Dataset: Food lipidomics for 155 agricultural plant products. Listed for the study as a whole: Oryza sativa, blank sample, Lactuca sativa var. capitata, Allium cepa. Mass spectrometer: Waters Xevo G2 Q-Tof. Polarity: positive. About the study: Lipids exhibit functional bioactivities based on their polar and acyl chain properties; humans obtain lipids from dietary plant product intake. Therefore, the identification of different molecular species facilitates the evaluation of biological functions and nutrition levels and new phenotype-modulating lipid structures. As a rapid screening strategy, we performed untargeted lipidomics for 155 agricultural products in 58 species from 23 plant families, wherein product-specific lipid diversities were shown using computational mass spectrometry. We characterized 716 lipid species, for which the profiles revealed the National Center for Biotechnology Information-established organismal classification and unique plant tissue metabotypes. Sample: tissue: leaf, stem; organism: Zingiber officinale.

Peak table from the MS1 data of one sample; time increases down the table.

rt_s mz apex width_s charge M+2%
799 197.0000 4.7e2 1 - -
800 146.9832 6.5e2 3 - -
801 171.1491 5.4e2 2 - -
802 170.1260 5.0e2 3 - -
802 146.9802 9.7e2 9 - -
804 129.1000 3.9e2 2 - -
805 170.1310 4.3e2 3 - -
805 188.9588 6.9e2 8 - -
806 197.0022 3.6e2 1 - -
808 144.9820 1.5e3 23 - -
808 146.9732 7.6e2 2 - -
809 170.1235 3.5e2 3 - -
810 190.9554 7.9e2 1 - -
811 169.1312 4.0e2 4 - -
811 197.0008 5.6e2 2 - -
811 190.9587 5.2e2 3 - -
812 170.1283 5.0e2 7 - -
812 182.9920 4.0e2 1 - -
813 149.9273 5.0e2 4 - -
813 147.9310 9.3e2 2 - -
813 146.9737 6.6e2 2 - -
814 190.9548 7.4e2 2 - -
815 146.9808 7.4e2 4 - -
816 171.1472 1.1e3 1 - -
817 103.9550 3.5e2 5 - -
818 197.0033 3.5e2 2 - -
819 146.9789 7.6e2 3 - -
820 122.0665 4.2e2 2 - -
822 170.1257 4.4e2 5 - -
824 196.9998 3.8e2 3 - -
824 188.9522 3.4e2 2 - -
825 144.9821 1.5e3 9 - -
825 188.9566 7.4e2 2 - -
825 170.1253 4.6e2 4 - -
827 169.1310 3.4e2 2 - -
828 171.1482 7.0e2 4 - -
829 197.0016 4.8e2 3 - -
830 170.1293 5.5e2 3 - -
830 146.9783 4.9e2 6 - -
830 128.1062 4.1e2 1 - -
831 190.9560 6.5e2 8 - -
832 188.9609 5.0e2 2 - -
832 188.9496 3.9e2 3 - -
832 196.9967 3.3e2 2 - -
833 170.1269 4.5e2 3 - -
833 149.9299 1.0e3 3 - -
834 144.9784 1.1e3 1 - -
835 171.1490 4.7e2 3 - -
835 169.1291 4.5e2 2 - -
835 197.0010 3.2e2 3 - -
835 111.0890 3.4e2 1 - -
836 149.9283 9.1e2 5 - -
836 144.9808 1.0e3 5 - -
837 147.9232 3.9e2 3 - -
838 155.9700 3.4e2 3 - -
839 190.9600 9.8e2 3 - -
840 146.9786 6.1e2 2 - -
840 139.1180 3.2e2 2 - -
840 144.9806 1.2e3 8 - -
840 190.9559 6.4e2 5 - -
841 182.9851 3.2e2 2 - -
841 149.9310 7.2e2 5 - -
842 146.9811 4.8e2 3 - -
842 169.1296 3.4e2 2 - -
843 251.1816 3.6e2 2 - -
845 146.9786 4.4e2 3 - -
845 149.9273 4.4e2 2 - -
846 149.9329 1.0e3 2 - -
847 118.0841 5.5e2 3 - -
848 171.1467 5.2e2 11 - -
848 170.1270 4.8e2 2 - -
849 190.9578 5.7e2 7 - -
850 128.1060 7.3e2 1 - -
850 170.1304 3.8e2 1 - -
850 147.9304 8.7e2 31 - -
850 144.9831 7.2e2 4 - -
851 171.1493 6.8e2 3 - -
852 170.1279 5.1e2 4 - -
852 146.9782 5.5e2 3 - -
854 171.1542 5.0e2 1 - -
854 149.9360 3.4e2 3 - -
855 171.1454 5.3e2 2 - -
856 146.9826 3.4e2 4 - -
856 197.0019 3.2e2 1 - -
856 144.9833 9.8e2 6 - -
857 146.9782 4.8e2 3 - -
857 170.1283 6.4e2 1 - -
858 147.9286 6.5e2 3 - -
858 155.9753 4.4e2 1 - -
858 188.9569 6.4e2 3 - -
858 170.1240 3.7e2 1 - -
859 190.9580 6.6e2 8 - -
860 171.1513 7.0e2 4 - -
860 190.9605 6.7e2 2 - -
860 129.1051 4.3e2 1 - -
860 147.9316 9.5e2 3 - -
861 170.1300 5.3e2 2 - -
861 197.0056 3.2e2 2 - -
861 188.9604 7.3e2 1 - -
863 169.1311 3.7e2 3 - -
864 171.1487 6.5e2 2 - -
865 146.9831 4.4e2 3 - -
865 128.1056 6.2e2 1 - -
866 146.9800 3.7e2 1 - -
866 199.1744 3.6e2 2 - -
866 147.9278 5.0e2 2 - -
867 188.9576 6.9e2 8 - -
868 118.0852 3.7e2 2 - -
869 196.9991 4.5e2 1 - -
